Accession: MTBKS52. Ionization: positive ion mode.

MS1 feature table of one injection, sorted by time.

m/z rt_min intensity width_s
583.543 16.90 4.0e1 4
799.615 16.90 3.7e1 5
589.502 16.90 3.5e1 6
698.612 16.90 2.8e1 3
742.668 16.90 2.6e1 6
493.405 16.90 1.6e1 4
401.911 16.90 1.6e1 3
610.574 16.90 7.1e1 20
660.589 16.90 6.3e1 13
617.522 16.90 4.9e1 4
665.610 16.90 4.4e1 9
129.993 16.90 4.3e1 4
560.466 16.90 4.2e1 3
559.444 16.90 2.8e1 2
558.463 16.90 2.3e1 4
544.438 16.90 2.1e1 8
217.100 16.90 2.0e1 5
715.607 16.90 1.8e1 5
578.525 16.91 8.3e1 9
566.525 16.91 7.3e1 13
552.504 16.91 7.2e1 13
582.552 16.91 7.1e1 9
674.595 16.91 6.0e1 10
658.575 16.91 5.4e1 5
619.539 16.91 4.9e1 7
603.517 16.91 4.7e1 7
575.490 16.91 3.9e1 9
651.602 16.91 3.9e1 5
229.136 16.91 3.8e1 3
523.445 16.91 3.0e1 4
776.677 16.91 1.9e1 4
662.600 16.92 7.2e1 7
536.482 16.92 4.7e1 7
661.574 16.92 4.3e1 9
645.544 16.92 3.9e1 10
601.495 16.92 3.8e1 4
597.567 16.92 3.6e1 14
512.480 16.92 3.0e1 6
304.961 16.92 2.6e1 14
711.627 16.92 2.1e1 5
